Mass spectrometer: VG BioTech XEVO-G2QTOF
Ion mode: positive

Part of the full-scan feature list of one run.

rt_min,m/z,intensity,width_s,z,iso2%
4.68,492.155,4.2e1,3,-,-
4.69,634.206,2.4e2,3,-,-
4.69,475.175,7.6e1,3,-,-
4.69,512.194,4.5e1,3,-,-
4.78,171.079,5.1e1,5,-,-
4.79,481.190,3.3e2,6,-,-
4.79,630.213,2.6e2,2,-,-
4.79,648.212,1.0e4,5,1,16
4.79,509.181,1.8e3,3,1,4
4.79,527.192,1.3e3,3,-,-
4.79,122.026,1.2e3,3,-,-
4.79,463.178,1.5e2,4,-,-
4.79,481.170,1.0e2,11,-,-
4.80,427.137,5.8e1,5,-,-
4.80,447.178,3.9e1,9,-,-
4.81,492.181,5.5e1,7,-,-
4.82,652.193,2.4e1,5,-,-
4.83,451.149,3.5e1,6,-,-
4.85,175.070,2.1e1,6,-,-
4.86,482.198,1.3e2,6,-,-
4.86,429.152,5.7e1,5,-,-
4.86,499.211,3.8e1,5,-,-
4.87,648.213,7.6e3,5,1,-
4.87,651.216,3.1e2,4,-,-
4.87,588.179,3.0e1,8,-,-
4.90,630.204,9.4e2,5,1,-
4.90,527.192,9.0e2,5,1,-
4.90,122.027,8.8e2,5,-,-
4.92,631.223,1.5e2,4,-,-
5.03,510.189,1.2e2,5,-,-
5.06,527.192,1.1e2,3,-,-
5.08,607.142,4.7e2,3,-,-
5.09,509.181,3.7e2,6,1,-
5.18,315.145,1.6e2,5,-,-
5.22,171.077,2.4e2,3,-,-
5.23,509.180,3.0e3,3,1,7
5.23,463.173,7.3e1,5,-,-
5.23,197.095,6.2e1,6,-,-
5.23,213.094,5.5e1,3,-,-
5.24,491.169,4.7e2,5,-,-
5.25,155.084,1.6e2,6,-,-
5.25,187.071,2.2e1,3,-,-
5.26,145.066,7.0e1,9,-,-
5.30,494.194,1.2e2,4,-,-
5.31,465.194,2.0e2,6,-,-
5.31,475.172,1.7e2,3,-,-
5.32,591.156,5.8e2,4,-,-
5.32,493.184,4.0e2,3,-,-
5.33,133.062,3.0e1,8,-,-
5.38,592.158,1.9e2,2,-,-
5.45,429.169,3.8e1,4,-,-
5.47,509.176,5.5e2,5,-,-
5.47,481.202,1.3e2,8,1,-
5.48,509.184,4.3e2,10,1,-
5.48,528.181,3.2e2,8,-,-
5.48,463.167,1.2e2,7,-,-
5.49,527.191,1.9e3,9,1,-
5.50,491.171,1.8e2,6,-,-
5.50,529.206,1.6e2,6,-,-
5.50,499.201,1.5e2,6,-,-
5.53,429.154,7.4e1,6,-,-
5.53,474.149,4.6e1,9,-,-
5.55,491.146,7.2e1,6,-,-
5.57,463.186,7.6e1,8,-,-
5.58,481.179,1.2e2,1,-,-
5.70,463.169,1.7e2,4,-,-
5.70,491.165,1.3e2,4,1,-
5.71,171.079,7.2e1,2,-,-
5.71,147.079,6.4e1,2,-,-
5.72,509.178,5.3e2,4,1,-
5.72,155.088,3.7e1,3,-,-
5.76,510.176,1.1e2,1,-,-
5.82,483.201,1.3e3,9,1,5
5.82,609.162,5.7e2,8,-,-
5.83,511.194,2.2e2,3,-,-
5.83,611.165,1.2e2,4,-,-
5.83,447.177,5.6e1,8,-,-
5.84,483.205,1.5e3,4,1,5
5.84,493.195,3.0e2,7,-,-
5.84,591.146,1.2e2,6,-,-
5.85,465.190,2.5e2,7,-,-
5.85,610.175,2.1e2,6,-,-
5.85,493.183,2.1e2,6,-,-
5.85,610.155,1.6e2,6,-,-
5.85,493.168,9.6e1,7,-,-
5.87,475.187,3.6e1,7,-,-
5.87,485.193,3.5e1,6,-,-
5.93,611.172,1.1e2,5,-,-
5.96,483.192,2.2e2,3,-,-
6.02,491.170,1.7e3,4,1,-
6.02,509.183,1.5e3,5,1,-
6.03,463.171,1.4e2,4,-,-
6.03,511.172,8.7e1,4,-,-
6.03,493.154,7.4e1,4,-,-
6.07,155.084,1.1e2,3,-,-
6.09,145.064,4.0e1,4,-,-
6.10,491.179,8.9e1,2,-,-
6.12,510.176,1.0e2,1,-,-
6.17,491.174,5.9e1,3,-,-
6.21,493.184,4.1e2,2,-,-
6.22,511.193,2.4e2,1,-,-
6.23,494.180,7.4e1,2,-,-
6.26,675.231,4.0e2,1,-,-
6.26,674.228,7.2e2,3,1,-
6.26,493.199,1.8e2,2,-,-
6.27,493.182,1.6e2,2,-,-
6.27,164.035,1.0e2,1,-,-
6.27,674.236,4.1e2,1,-,-
6.27,164.039,1.1e2,1,-,-
6.27,512.196,7.5e1,3,-,-
6.28,676.225,9.8e1,4,-,-
6.28,676.241,9.7e1,1,-,-
6.28,511.202,1.6e2,2,-,-
6.29,674.211,1.6e2,1,-,-
6.33,509.181,1.7e3,4,1,-
6.36,239.072,4.4e1,3,-,-
6.36,463.180,2.7e1,4,-,-
6.44,511.191,8.5e1,1,-,-
6.44,164.038,1.3e2,2,-,-
6.45,674.227,2.2e2,3,-,-
6.45,675.231,1.8e2,3,-,-
6.60,493.180,3.3e2,2,-,-
6.60,155.083,5.5e1,5,-,-
6.61,159.083,4.1e1,6,-,-
6.62,527.191,3.0e3,4,1,-
6.62,509.183,1.9e3,4,-,-
6.62,491.173,4.3e2,4,-,-
6.62,171.080,2.2e2,3,-,-
6.62,466.162,1.5e2,4,-,-
6.62,183.078,6.4e1,3,-,-
6.62,445.162,5.6e1,5,-,-
6.62,465.127,4.2e1,5,-,-
6.66,437.157,6.0e1,4,-,-
6.67,465.150,2.0e2,5,-,-
6.72,528.192,9.8e1,3,-,-
7.70,359.170,5.6e1,4,-,-
7.71,475.174,3.2e2,4,-,-
7.71,494.198,3.1e2,4,-,-
7.72,493.186,2.1e3,4,1,-
7.72,475.179,3.7e2,4,-,-
7.72,171.080,1.5e2,4,-,-
7.72,387.162,6.9e1,4,-,-
7.73,511.197,3.3e3,4,1,8
7.73,383.164,1.0e2,2,-,-
7.73,447.183,8.1e1,3,-,-
7.73,209.096,6.1e1,3,-,-
7.73,433.170,5.2e1,3,-,-
7.74,429.158,8.1e1,5,-,-
7.75,451.178,2.6e2,5,-,-
7.75,429.170,1.2e2,3,-,-
7.75,476.184,1.0e2,3,-,-
7.75,143.085,7.6e1,5,-,-
7.75,341.145,7.1e1,3,-,-
7.75,195.081,4.2e1,4,-,-
7.75,149.055,2.7e1,4,-,-
7.76,405.168,3.6e1,4,-,-
7.77,513.215,4.3e1,1,-,-
10.88,95.083,5.7e1,5,-,-
10.99,577.233,8.3e1,5,-,-
11.00,637.266,1.2e3,4,-,-
11.01,559.227,6.0e2,3,-,-
11.09,475.212,1.3e2,4,-,-
11.10,533.256,3.1e2,2,-,-
11.10,621.271,5.7e3,3,-,-
11.19,593.276,6.6e3,3,1,-
11.19,533.252,1.1e3,3,-,-
11.19,592.267,5.0e2,3,-,-
11.20,592.293,7.0e1,5,-,-
11.26,224.165,5.9e2,3,-,-
11.33,623.284,1.6e3,2,1,-
11.33,545.254,5.7e2,2,1,-
11.33,605.285,2.2e2,2,-,-
11.34,573.241,1.4e2,2,-,-
11.39,461.222,2.1e2,6,-,-
11.40,607.293,1.3e4,4,1,11
11.40,547.265,1.8e3,6,1,-
11.43,460.221,2.7e2,3,-,-
11.43,610.307,2.3e2,3,-,-
11.43,461.242,1.6e2,5,-,-
11.43,549.280,1.4e2,3,-,-
11.43,611.299,5.9e1,3,-,-
11.45,459.207,5.9e1,7,-,-
11.73,224.164,2.5e2,9,-,-
11.79,93.069,5.2e1,5,-,-
11.82,124.112,1.4e2,9,-,-
11.85,224.166,2.6e2,3,-,-
11.90,339.344,9.4e1,2,-,-
12.00,225.173,4.2e1,8,-,-
12.01,224.163,2.2e2,11,-,-
12.01,97.968,2.4e1,4,-,-
12.05,124.106,6.3e1,5,-,-
12.23,226.180,6.6e1,15,-,-
12.24,141.959,9.8e1,10,-,-
12.31,124.111,2.0e2,7,-,-
12.38,141.963,8.0e1,5,-,-
12.43,224.163,3.0e2,24,-,-
12.44,141.956,1.5e2,11,-,-
12.50,124.111,1.1e2,8,-,-
12.51,141.961,8.9e1,6,-,-
12.60,124.108,1.4e2,6,-,-
12.65,224.166,2.8e2,12,-,-
12.66,124.114,1.5e2,3,-,-
13.37,97.969,3.9e1,8,-,-
